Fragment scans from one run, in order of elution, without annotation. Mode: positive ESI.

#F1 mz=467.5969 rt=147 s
458.1765(146),400.1602(136),385.1345(125),367.2013(123),351.8697(149),347.0688(174),342.1795(125),301.1184(159),301.0115(146),262.1205(149),240.1297(129),229.1226(170),216.0953(159),212.0948(151),201.1271(110),192.0798(151),180.1132(114),176.9924(127),153.0614(118),152.0562(999),149.1254(121),147.0741(140),136.0826(112),136.0599(493),113.0530(336),112.0505(784),97.0297(129),95.0215(110)

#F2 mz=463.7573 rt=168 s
397.1283(153),374.2128(130),360.2038(126),358.6501(139),355.6947(126),336.0632(139),335.1310(145),318.6900(209),318.0976(155),307.1711(159),298.1389(174),296.1995(132),279.1256(128),231.0921(124),228.1117(126),216.1448(180),215.1382(999),214.7753(128),190.0943(124),187.1106(126),172.0793(130),171.1133(122),171.0743(130),136.0761(122),127.0847(132),125.0738(122),116.0741(147),87.8982(143)

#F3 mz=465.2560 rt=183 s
417.1806(167),405.7340(181),380.1069(184),361.1826(160),357.1745(160),346.6762(188),343.1949(172),327.1656(157),313.2518(186),310.1356(188),308.2551(155),297.0515(181),283.0343(160),279.1294(234),254.1715(172),243.1293(613),229.1628(172),228.1559(200),215.1404(999),214.0968(160),199.1794(215),197.1294(165),193.1096(165),187.1395(238),182.0765(160),171.0533(155),161.0899(155),102.0556(305)

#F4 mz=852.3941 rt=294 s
810.0118(77),807.9976(175),782.9734(89),734.8305(116),696.9351(77),696.7147(85),669.3082(91),628.3621(81),602.0753(106),596.9601(93),575.0910(87),562.8112(83),531.2521(79),491.1181(93),475.0240(91),454.4100(120),439.1924(132),438.1933(238),437.2792(106),437.1944(999),329.8930(87),282.8872(97),261.0530(95),259.1520(79),250.1817(83),231.1803(77),209.1493(100),186.0759(91)

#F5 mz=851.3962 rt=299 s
808.9820(90),807.9923(144),677.0901(95),610.1788(104),606.8495(116),551.1349(111),549.1534(118),495.3690(114),464.8374(111),454.2318(132),453.1649(127),448.4044(90),440.1966(93),439.2078(243),438.1949(380),437.2697(114),437.1953(999),435.2187(102),389.7665(116),369.1268(109),350.1413(102),285.2388(118),235.1349(116),222.1400(139),187.1103(121),164.1034(118),158.0816(104),132.0986(111)

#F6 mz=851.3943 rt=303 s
830.6151(85),808.0005(82),792.5753(69),750.0771(75),650.2037(90),581.0556(75),512.8593(66),504.3421(69),451.1619(98),439.1878(74),438.8885(74),438.2013(210),437.2478(112),437.1947(999),435.9203(100),435.1819(74),433.2724(71),393.0585(72),365.1662(75),323.1729(72),313.1605(69),308.2448(67),286.1462(98),280.7383(69),278.3455(103),204.0894(105),168.0639(93),131.0818(89)

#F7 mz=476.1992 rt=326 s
434.2659(79),356.2427(75),355.2821(81),355.2227(117),355.1322(70),353.1784(124),347.1428(70),342.2383(76),341.2031(73),338.2857(75),338.2043(394),337.2062(999),336.6899(85),335.1650(168),333.1976(93),327.2413(75),321.2305(138),320.1946(120),319.1943(266),284.1256(73),253.1048(79),215.9682(81),213.9695(101),195.9580(71),180.9759(85),156.0142(90),119.0854(223),116.0025(156)

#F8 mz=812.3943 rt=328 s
502.2240(82),461.1511(90),439.1740(90),439.1371(87),438.1921(135),437.1969(337),435.1727(343),419.1595(141),418.2899(83),418.1629(185),417.1616(358),401.1960(130),396.2272(89),337.2047(106),321.2362(92),304.2817(89),304.2351(416),303.2287(999),303.1153(113),299.2724(117),298.2731(217),281.2405(82),281.1349(100),276.1875(97),263.2287(86),237.1145(87),184.0742(196),171.1444(86)

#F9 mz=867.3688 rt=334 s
863.5079(53),754.6188(60),753.2325(59),724.1205(67),655.0836(61),643.1220(52),640.0458(52),615.0156(58),568.1670(65),540.8015(58),524.0246(81),508.9998(64),502.3531(80),456.1820(120),455.1646(170),454.2916(55),454.1722(368),453.1671(999),453.0469(93),438.2060(49),437.1910(122),432.2552(60),400.2118(58),314.2801(58),253.2060(53),245.0740(69),205.1101(65),119.0850(76)

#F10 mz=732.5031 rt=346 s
638.1619(106),591.1472(123),500.9512(119),442.7995(100),437.1940(479),409.1289(98),388.2305(104),383.1634(97),341.1070(106),340.2778(98),322.2091(110),319.3070(214),319.2260(121),318.2986(999),318.2537(119),308.8736(104),300.3396(149),300.3120(111),282.2796(111),277.1102(102),240.2346(108),211.2158(117),185.0724(106),184.0735(446),175.0305(110),163.0741(111),143.9905(108),138.0542(106)

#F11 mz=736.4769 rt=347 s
603.2811(100),518.9092(98),517.3980(98),467.1767(89),441.2155(122),440.2072(107),439.1917(252),438.1974(434),437.1959(999),425.2789(91),423.0519(86),416.1220(104),413.2440(93),372.0892(93),369.1847(100),353.1163(91),335.2073(89),323.2671(111),323.2159(84),321.2439(82),321.2055(84),321.1465(93),299.2656(100),225.0890(86),184.0725(197),146.9777(97),125.0048(91),116.0955(130)

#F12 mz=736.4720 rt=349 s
734.6807(69),734.5750(84),633.0554(58),501.2582(67),499.0533(52),444.3121(55),440.7523(63),439.2084(60),438.1977(398),437.1934(999),421.2224(53),416.2925(67),405.9548(64),405.0902(58),397.4374(72),336.2600(72),323.3590(73),323.2589(51),321.2410(101),321.2049(60),249.1582(68),242.2816(55),229.1300(82),184.0755(352),158.0519(64),135.0000(57),115.0378(58),67.0407(76)

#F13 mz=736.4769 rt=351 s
734.5790(130),622.2488(57),516.2772(60),498.2850(73),495.1884(77),440.2055(69),439.1989(110),438.1944(199),437.1939(999),422.2509(64),416.2071(62),387.1461(106),385.3374(74),324.1421(58),323.2909(87),323.1229(77),322.2660(74),321.2395(60),321.2009(58),319.2246(76),319.0589(76),311.2044(64),290.1108(59),286.6946(74),280.1559(57),244.1228(59),184.0728(197),115.0740(84)

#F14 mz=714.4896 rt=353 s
619.1238(99),577.1141(99),576.5317(139),463.3391(93),437.1917(452),435.3560(99),425.3853(90),417.0428(91),404.9418(119),382.9258(88),344.2343(115),324.2601(84),320.8793(91),308.9536(91),302.3072(154),300.2874(152),297.1921(104),285.1753(101),284.3079(135),283.2829(260),282.2799(999),266.2851(99),252.2643(84),251.1984(93),212.2106(102),184.0748(137),165.1569(108),119.0839(145)

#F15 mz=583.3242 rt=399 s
459.2107(144),458.3932(137),413.0982(149),371.2113(146),342.3043(254),341.3119(222),340.1380(174),307.2236(185),302.1416(295),301.1404(233),286.3098(137),273.0154(142),271.3282(142),270.3161(421),261.0305(144),258.0684(165),249.3053(155),194.1052(140),183.0191(144),175.1039(146),173.0190(137),164.9372(146),161.0419(140),155.0099(999),135.0899(149),123.1211(140),109.0999(140),105.1113(151)

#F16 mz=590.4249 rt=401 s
575.4150(172),406.7997(186),395.1772(180),391.2986(180),359.2117(248),317.2198(293),313.2130(218),311.1674(180),309.2295(180),295.2210(312),291.2362(495),291.1915(172),279.1535(175),277.2175(407),273.2256(186),259.9654(170),247.2063(571),219.0226(215),184.0741(347),177.1119(205),177.0504(170),165.0919(304),147.0820(205),133.0870(999),131.0680(283),128.0971(175),121.0714(299),107.0521(194)

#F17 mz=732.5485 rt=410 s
732.5477(33),715.5096(25),715.2582(21),546.3611(29),516.0334(23),504.3133(32),395.2844(29),380.2816(22),371.6790(22),349.2772(21),341.3066(22),266.1717(22),257.2488(31),213.2202(75),185.0799(168),184.0738(999),177.1105(88),149.1327(21),135.1132(21),133.0863(102),127.1497(39),124.9987(37),117.0959(30),103.0733(26),101.0252(22),98.0506(22),97.0748(21),85.9762(23)

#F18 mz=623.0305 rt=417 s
623.0355(999),620.4481(182),606.4194(152),601.8904(188),559.9623(182),445.3627(139),424.3939(141),397.1598(144),352.3248(146),345.2973(136),325.2673(159),324.2590(432),323.2559(917),322.2436(229),321.2411(560),320.2317(139),319.2322(206),290.7171(177),270.3138(257),258.1548(136),207.0992(136),199.2008(146),187.0208(172),185.0741(136),177.1134(211),142.0246(175),118.0850(139),111.1190(162)

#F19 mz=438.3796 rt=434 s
354.2790(99),320.2958(109),318.3138(107),294.2152(101),282.1124(130),264.2651(107),239.1512(192),199.0537(107),194.0445(119),193.1512(107),188.1643(117),178.1172(146),177.1459(171),177.1131(183),165.0574(126),165.0345(120),160.9312(99),158.1269(105),157.1236(134),151.0941(257),135.0924(161),134.0900(225),133.0860(999),121.0628(107),107.9653(150),107.0685(132),95.0894(150),89.0574(120)

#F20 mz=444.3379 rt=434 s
444.3370(999),412.3758(70),365.3184(107),362.2097(100),339.8598(77),337.2047(95),335.9793(85),317.3500(74),291.1173(67),273.0255(86),272.8810(69),271.1239(91),261.1315(178),252.1446(71),227.1215(71),224.1476(85),206.9591(86),203.1790(81),198.9709(71),188.1807(82),180.0520(69),171.0275(82),165.0623(71),164.0121(69),156.1435(75),126.1029(97),124.0843(69),109.0295(77)

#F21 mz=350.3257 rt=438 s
333.2918(98),293.1996(117),288.9910(98),264.2682(696),259.1712(83),256.2642(286),248.1610(110),222.9882(106),219.1785(81),198.2199(76),193.1786(76),193.0294(121),189.1087(89),184.0733(999),182.9949(91),172.1156(121),163.1500(117),160.9133(83),159.0027(108),157.1010(115),151.1443(76),151.0945(97),145.0488(93),131.0020(102),125.0016(250),112.0302(74),110.0696(108),100.8593(83)

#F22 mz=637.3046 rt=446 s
637.3085(190),634.4622(78),583.2578(62),582.2473(143),581.2438(999),549.2798(57),526.1913(106),525.2949(97),525.1752(225),469.1206(116),450.8453(64),394.1035(108),393.0817(148),351.2771(65),348.2645(55),337.0215(85),336.1978(60),334.1417(60),304.2574(104),295.1142(58),287.3209(68),279.2317(56),268.1111(57),239.0374(54),232.0910(72),184.0715(107),168.0355(62),164.9274(58)

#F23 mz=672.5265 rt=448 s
653.3091(148),613.3996(174),613.3398(516),489.3556(329),459.2794(999),375.2473(156),374.2776(148),362.1904(136),343.2164(290),337.3175(145),337.2700(143),327.1959(148),315.1615(154),283.1689(226),266.1747(136),264.2665(134),254.1399(143),233.1004(132),221.1402(264),195.1229(141),184.0720(548),177.1125(628),175.0934(150),146.9817(203),137.0399(148),134.0592(139),133.0856(753),124.9958(163)

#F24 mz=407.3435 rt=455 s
407.3423(999),405.3470(39),390.2340(32),388.3750(40),384.2338(33),350.2235(31),343.1987(50),333.2375(40),331.2200(37),289.1601(33),282.2758(32),276.2304(40),274.1860(41),264.2714(130),256.0544(33),227.1123(31),218.1206(47),200.0742(44),187.1458(37),185.0741(31),184.0753(79),182.1893(38),182.0858(51),177.1096(35),169.0109(31),157.0986(45),133.0843(49),115.0888(53)

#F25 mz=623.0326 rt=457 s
623.0326(999),620.4943(161),541.0092(432),540.0050(469),539.6740(158),477.9801(317),421.9320(193),418.1108(150),402.3897(178),377.3102(176),351.2545(176),344.1991(170),343.2560(207),334.7486(219),315.1862(178),285.3430(161),280.1291(176),264.2680(199),263.0383(178),255.1041(158),246.9757(181),184.0730(170),182.0845(150),157.1583(164),144.0690(173),135.1061(199),125.0958(161),122.0005(173)

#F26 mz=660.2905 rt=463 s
660.2969(999),631.3454(197),604.5068(194),531.2797(190),433.1606(205),391.2870(205),391.1730(240),380.2980(228),379.2812(503),369.1844(190),350.2421(190),307.1913(197),305.1014(197),304.2608(573),303.1325(232),301.1286(197),279.2781(248),222.8844(240),193.1399(221),187.1322(236),184.0730(364),164.9220(194),157.1260(213),149.9079(201),146.0441(225),128.0792(217),124.9981(194),112.8945(186)

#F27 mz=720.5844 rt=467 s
720.5946(94),579.5239(41),578.6194(29),578.5190(115),577.5160(178),576.7323(28),576.5317(43),576.5014(35),439.3382(29),407.2707(28),359.2610(28),308.2902(43),249.1768(32),243.1206(30),240.2462(29),239.2405(32),204.0909(27),200.1670(27),185.0778(79),184.0733(999),164.0043(29),163.1146(30),138.0564(46),137.1316(34),124.9981(28),121.0999(31),98.9816(27),54.0111(28)

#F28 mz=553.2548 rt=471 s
553.2511(999),535.4565(68),478.4478(70),421.1970(64),419.1785(113),412.4032(75),411.3705(64),410.3874(64),288.1938(69),283.1711(169),281.0744(76),279.0984(71),270.2772(102),263.1961(62),245.2199(69),235.1653(64),223.0652(66),200.1245(65),184.0738(135),181.0612(74),177.1130(67),165.0775(74),163.1397(62),133.0896(74),120.0433(63),118.0697(66),109.0998(68),102.0666(87)

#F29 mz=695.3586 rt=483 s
638.3013(134),637.3159(546),596.3394(106),581.2453(403),551.5187(108),496.3482(106),478.3292(114),416.2885(118),377.2594(112),349.2796(104),339.2867(154),339.2189(128),307.2373(102),293.2443(136),271.2156(175),222.1375(118),204.0778(114),196.1240(104),189.2074(154),184.0731(999),175.1304(116),168.1130(102),167.1196(108),166.0985(128),164.0045(134),124.9982(223),119.0963(122),97.1003(108)

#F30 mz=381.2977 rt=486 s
358.2294(366),343.2209(280),338.3891(300),337.2008(400),311.3481(260),296.0932(420),285.2055(373),283.2351(366),265.2708(340),264.2779(386),242.2845(386),223.0952(413),214.2508(486),212.2395(293),209.0862(460),184.0732(999),159.1131(406),155.1465(273),153.0713(313),147.9746(373),133.1059(340),130.0824(293),123.1141(386),121.1043(959),121.0627(340),109.1016(653),105.0686(300),99.0945(346)

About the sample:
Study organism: Pseudomonas aeruginosa group
Instrument: maXis
This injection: setting: pH 5; material: sputum culture in artificial CF medium; health: cystic fibrosis
Title: WinCF pH Experiments
Repository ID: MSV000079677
